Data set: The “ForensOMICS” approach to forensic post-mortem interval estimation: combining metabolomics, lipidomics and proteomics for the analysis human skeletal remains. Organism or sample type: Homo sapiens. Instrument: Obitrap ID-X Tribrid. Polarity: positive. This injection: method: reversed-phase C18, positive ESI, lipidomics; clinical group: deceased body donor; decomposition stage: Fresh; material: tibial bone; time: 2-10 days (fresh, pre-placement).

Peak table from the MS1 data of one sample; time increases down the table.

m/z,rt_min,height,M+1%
1124.8247,4.18,1.5e6,-
1081.8022,4.18,1.1e6,28
866.6724,4.18,1.1e6,-
688.5729,4.18,6.9e5,46
552.6873,4.23,6.3e5,-
776.2333,4.26,1.8e6,70
534.0535,4.29,1.4e6,-
804.2643,4.29,1.2e6,76
552.4845,4.29,8.6e5,38
640.5156,4.34,1.5e6,40
732.5483,4.34,1.0e6,-
626.5361,4.34,9.5e5,33
1020.7710,4.34,9.5e5,72
887.6115,4.34,8.4e5,-
1053.7710,4.34,8.3e5,-
894.6665,4.34,6.3e5,-
920.6873,4.43,1.4e6,-
613.1653,4.43,1.3e6,-
1169.8553,4.43,1.0e6,-
858.6653,4.43,6.3e5,50
1124.8255,4.44,1.7e6,-
640.1961,4.44,1.4e6,50
1140.8203,4.44,9.6e5,78
1096.7944,4.44,9.5e5,77
1184.8461,4.44,8.5e5,-
508.4585,4.44,7.2e5,-
877.6634,4.44,6.9e5,-
550.4201,4.46,8.9e5,-
552.3533,4.46,6.8e5,-
419.3172,4.47,2.6e6,30
612.1646,4.47,2.5e6,-
642.5314,4.47,2.2e6,47
647.4868,4.47,1.7e6,46
465.3781,4.47,1.4e6,26
902.1284,4.47,1.4e6,-
727.0268,4.47,1.1e6,-
614.1632,4.47,1.0e6,47
589.4840,4.47,7.5e5,-
1002.7588,4.47,6.5e5,-
466.4116,4.47,6.3e5,-
992.7435,4.48,2.7e6,-
948.7186,4.48,2.5e6,-
1036.7722,4.48,2.1e6,-
1080.7999,4.48,1.9e6,66
1168.8518,4.48,1.6e6,-
1052.7674,4.48,1.3e6,-
624.5208,4.48,1.2e6,52
1125.8292,4.48,1.2e6,34
652.5522,4.48,1.2e6,47
788.6109,4.48,9.2e5,-
880.6155,4.48,8.4e5,-
1185.8504,4.48,7.9e5,-
992.7449,4.56,3.2e6,-
1036.7726,4.56,2.7e6,-
904.6933,4.56,2.6e6,47
666.5319,4.56,2.5e6,44
778.0475,4.56,2.4e6,-
1124.8255,4.56,2.4e6,63
1080.7998,4.56,2.3e6,66
600.4694,4.56,2.1e6,-
1168.8522,4.56,2.1e6,69
860.6680,4.56,2.1e6,-
746.5641,4.56,2.0e6,-
800.0603,4.56,1.9e6,-
964.7137,4.56,1.8e6,-
880.1151,4.56,1.8e6,-
876.6608,4.56,1.8e6,-
920.6880,4.56,1.7e6,-
644.4958,4.56,1.6e6,-
949.7225,4.56,1.6e6,-
1096.7948,4.56,1.6e6,55
822.0736,4.56,1.6e6,59
671.4874,4.56,1.5e6,-
1052.7673,4.56,1.4e6,66
441.2989,4.56,1.3e6,32
672.4909,4.56,1.3e6,-
659.5153,4.56,1.3e6,-
1140.8204,4.56,1.3e6,63
1184.8474,4.56,1.2e6,68
1009.7442,4.56,1.1e6,-
923.6395,4.56,1.0e6,-
865.5976,4.56,1.0e6,102
605.4789,4.56,1.0e6,32
552.1981,4.56,9.6e5,49
703.5409,4.56,9.1e5,-
880.6154,4.56,9.1e5,-
945.6539,4.56,8.8e5,92
888.1128,4.56,8.1e5,-
968.1679,4.56,7.6e5,-
684.5639,4.56,7.4e5,-
815.0795,4.56,7.1e5,-
797.4996,4.56,7.1e5,-
761.5505,4.56,6.4e5,-
628.5006,4.56,6.3e5,-
510.4380,4.56,6.2e5,-
612.4281,4.56,6.2e5,-
650.5370,4.57,1.4e6,-
732.5482,4.57,9.8e5,-
636.7819,4.57,8.4e5,-
775.4860,4.57,6.4e5,-
537.6776,4.65,6.4e5,-
1002.7568,4.68,8.7e5,-
678.5674,4.68,8.2e5,-
651.1226,4.68,7.5e5,-
713.0112,4.68,7.0e5,-
622.4409,4.68,6.6e5,-
583.4112,4.73,8.5e5,-
719.5709,4.73,6.2e5,64
730.6196,4.75,1.0e6,47
676.5522,4.75,7.3e5,-
840.6549,4.76,2.9e6,-
1022.7864,4.76,1.8e6,-
756.6359,4.76,1.4e6,49
824.6249,4.76,1.2e6,42
814.6372,4.76,1.0e6,-
707.5445,4.76,9.8e5,36
854.6344,4.76,9.7e5,72
974.7287,4.76,9.6e5,-
810.6466,4.76,9.1e5,-
989.6882,4.76,8.6e5,-
766.5838,4.76,8.3e5,-
884.6820,4.76,8.1e5,59
782.6148,4.76,7.9e5,50
829.5801,4.76,7.8e5,-
702.5893,4.76,7.5e5,-
997.6959,4.76,7.2e5,-
853.6594,4.76,7.2e5,-
842.6687,4.76,7.1e5,-
998.7839,4.76,6.8e5,-
773.5542,4.76,6.7e5,-
734.5627,4.76,6.7e5,-
882.6662,4.76,6.4e5,82
968.7391,4.77,1.8e6,-
629.4747,4.77,1.2e6,-
870.6660,4.77,7.7e5,-
649.5028,4.77,6.7e5,-
868.6494,4.77,6.3e5,-
856.6501,4.79,1.0e6,-
858.6636,4.79,6.3e5,-
994.7556,4.80,3.9e6,65
812.6248,4.80,3.7e6,50
810.6094,4.80,2.3e6,58
728.6032,4.80,1.6e6,46
794.6148,4.80,1.6e6,54
999.7116,4.80,1.6e6,-
631.4930,4.80,1.2e6,52
872.6819,4.80,1.0e6,55
970.7534,4.80,1.0e6,55
986.7446,4.80,8.7e5,69
1012.7646,4.80,8.5e5,41
850.6409,4.80,8.0e5,69
647.4862,4.80,7.3e5,-
896.6814,4.80,7.2e5,64
975.7251,4.80,7.2e5,-
942.7230,4.80,6.3e5,79
843.5934,4.81,3.6e6,51
817.5804,4.81,2.7e6,60
733.5593,4.81,1.5e6,-
815.5657,4.81,1.4e6,44
841.5801,4.81,1.4e6,52
973.6971,4.81,1.2e6,29
605.4776,4.81,1.2e6,47
898.6974,4.81,1.1e6,67
655.4917,4.81,1.1e6,-
1001.7265,4.81,9.2e5,-
984.7294,4.81,8.7e5,-
675.5176,4.81,8.5e5,44
627.4610,4.81,7.6e5,-
443.3366,4.81,6.9e5,-
487.3619,4.81,6.9e5,-
955.6857,4.81,6.8e5,-
531.3881,4.81,6.8e5,-
836.6255,4.82,1.9e6,62
1010.7489,4.82,8.6e5,68
383.3322,4.82,7.9e5,-
826.6401,4.83,9.8e5,-
926.7286,4.83,8.6e5,65
997.7734,4.83,8.1e5,-
900.7118,4.83,6.6e5,53
841.6591,4.84,1.4e6,-
954.7592,4.84,1.1e6,55
864.6563,4.86,1.5e6,51
1023.7905,4.86,1.2e6,61
866.6715,4.87,2.4e6,62
959.7195,4.87,1.0e6,-
1000.7177,4.87,9.4e5,-
628.4641,4.87,7.2e5,-
651.5398,4.87,6.2e5,-
508.4370,4.94,1.6e6,40
463.3796,4.94,6.2e5,-
776.5769,5.07,1.2e6,-
983.7165,5.07,1.1e6,-
1036.7714,5.11,2.4e6,61
702.5372,5.11,2.4e6,-
1080.7986,5.11,2.2e6,80
964.7133,5.11,2.0e6,-
1124.8251,5.11,2.0e6,75
979.7640,5.11,1.7e6,-
1168.8508,5.11,1.7e6,78
1008.7392,5.11,1.6e6,62
